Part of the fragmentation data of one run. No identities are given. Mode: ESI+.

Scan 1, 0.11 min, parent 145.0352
55.018, 1
62.930, 3
84.960, 18
97.008, 8
102.971, 2
104.009, 2
121.966, 13
122.019, 100
126.955, 2
145.036, 2

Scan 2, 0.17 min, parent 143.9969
78.997, 5
84.960, 100
97.008, 11
102.013, 4
102.948, 2
102.970, 16
120.024, 34
120.981, 2
121.966, 9
122.019, 46

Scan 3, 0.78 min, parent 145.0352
62.930, 1
78.997, 2
84.960, 17
86.097, 1
97.008, 7
102.971, 2
104.009, 1
121.966, 11
122.019, 100

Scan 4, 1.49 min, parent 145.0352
62.929, 1
78.997, 2
84.960, 11
97.008, 10
102.970, 2
104.008, 1
117.070, 2
121.966, 11
122.019, 100
123.022, 1

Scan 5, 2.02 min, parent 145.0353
62.929, 1
78.997, 2
84.960, 13
97.008, 9
102.970, 1
103.955, 2
104.008, 2
120.024, 2
121.966, 13
122.019, 100

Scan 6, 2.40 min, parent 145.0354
62.929, 3
78.997, 3
84.960, 7
97.007, 6
102.971, 1
103.956, 1
104.009, 3
121.966, 16
122.019, 100
128.049, 1

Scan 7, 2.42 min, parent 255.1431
50.972, 4
79.076, 4
83.022, 5
102.981, 4
195.110, 23
217.836, 5
232.927, 11
246.769, 5
255.142, 100

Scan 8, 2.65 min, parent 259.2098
55.055, 1
67.055, 1
70.065, 10
81.070, 5
95.085, 4
222.185, 20
223.189, 6
240.196, 100
241.199, 34
259.210, 71

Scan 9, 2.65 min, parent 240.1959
96.004, 5
181.047, 6
183.116, 41
222.185, 7
240.196, 100

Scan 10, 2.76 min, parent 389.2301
52.910, 6
55.019, 5
86.097, 12
105.888, 7
133.983, 8
145.921, 7
195.043, 9
274.026, 9
389.231, 100

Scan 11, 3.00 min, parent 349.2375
120.080, 6
145.101, 7
147.117, 6
152.197, 5
157.101, 8
191.117, 7
251.179, 6
295.207, 11
313.215, 10
349.238, 100

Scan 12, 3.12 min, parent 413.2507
86.083, 5
114.000, 5
164.820, 5
199.936, 5
224.056, 6
238.234, 6
315.232, 13
413.251, 100

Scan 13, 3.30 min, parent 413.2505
110.072, 8
156.078, 28
373.237, 18
382.044, 5
413.250, 100

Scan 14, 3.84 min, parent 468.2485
110.071, 4
123.967, 3
156.077, 4
164.071, 4
271.144, 4
285.160, 18
343.164, 34
344.173, 100
345.177, 14
468.249, 23

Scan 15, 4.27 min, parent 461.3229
52.074, 2
143.112, 3
165.867, 3
360.965, 3
389.250, 20
392.251, 3
451.237, 3
461.326, 100

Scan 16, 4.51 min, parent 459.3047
83.994, 6
89.936, 6
107.086, 6
109.102, 6
117.054, 6
275.090, 8
388.115, 8
389.236, 8
459.310, 100

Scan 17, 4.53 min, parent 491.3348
55.952, 3
75.009, 2
82.945, 10
131.118, 2
163.910, 3
301.838, 3
343.039, 3
430.270, 2
491.334, 100

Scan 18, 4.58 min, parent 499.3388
85.000, 3
142.026, 13
179.049, 3
210.891, 2
244.889, 3
316.220, 3
340.413, 3
430.658, 3
499.341, 100

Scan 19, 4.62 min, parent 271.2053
81.070, 16
95.086, 58
143.086, 34
145.101, 100
157.101, 16
159.117, 14
169.101, 36
171.117, 41
253.157, 14
253.195, 50

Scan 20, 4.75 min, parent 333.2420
95.086, 72
107.085, 64
121.101, 43
135.117, 48
147.117, 52
255.211, 65
273.221, 62
297.221, 74
315.232, 100
333.240, 63

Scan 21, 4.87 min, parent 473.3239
147.116, 3
255.724, 3
373.208, 4
391.220, 4
409.227, 38
410.229, 3
427.238, 67
428.241, 5
431.274, 4
473.324, 100

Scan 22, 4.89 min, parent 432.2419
67.020, 8
109.102, 9
373.205, 15
391.214, 13
409.228, 65
427.236, 100
428.239, 10

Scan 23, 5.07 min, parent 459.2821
51.915, 4
70.092, 4
81.070, 5
107.085, 6
179.068, 4
191.003, 5
222.986, 5
400.246, 8
441.341, 6
459.280, 100

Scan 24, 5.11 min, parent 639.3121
211.059, 5
212.066, 21
224.066, 100
225.070, 6
313.152, 11
315.168, 7
335.134, 59
336.140, 6
337.149, 18
347.134, 20

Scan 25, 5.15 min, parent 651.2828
180.102, 50
333.125, 9
347.104, 29
359.105, 17
365.072, 7
365.116, 100
366.120, 19
472.192, 7
526.198, 8
651.282, 7

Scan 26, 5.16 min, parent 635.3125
180.102, 8
224.060, 28
242.069, 7
331.134, 17
343.139, 4
349.143, 100
350.147, 13
367.153, 24
456.217, 11
510.228, 10

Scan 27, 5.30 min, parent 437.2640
97.020, 4
154.834, 4
187.149, 4
191.054, 4
437.261, 100

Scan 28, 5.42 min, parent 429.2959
69.071, 6
81.070, 7
95.085, 16
107.086, 10
109.101, 7
159.117, 7
161.133, 8
173.132, 11
411.330, 6
429.294, 100

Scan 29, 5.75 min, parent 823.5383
264.333, 5
265.128, 6
395.224, 5
413.237, 54
431.247, 66
432.250, 6
449.258, 100
450.261, 10
467.268, 9
641.111, 5

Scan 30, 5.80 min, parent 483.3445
124.043, 24
160.042, 2
179.895, 2
179.912, 2
184.073, 8
201.154, 2
246.117, 2
483.346, 100

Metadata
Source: Rattus
MS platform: Q Exactive
Preparation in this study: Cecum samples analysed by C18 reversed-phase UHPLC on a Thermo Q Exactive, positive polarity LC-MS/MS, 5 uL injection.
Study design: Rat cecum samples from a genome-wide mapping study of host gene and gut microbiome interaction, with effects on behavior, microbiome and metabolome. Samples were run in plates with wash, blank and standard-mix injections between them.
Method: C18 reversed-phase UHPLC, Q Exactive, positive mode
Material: cecum
Title: SEED - Rat Cecum
Tags: SEED, CMI, rat, cecum
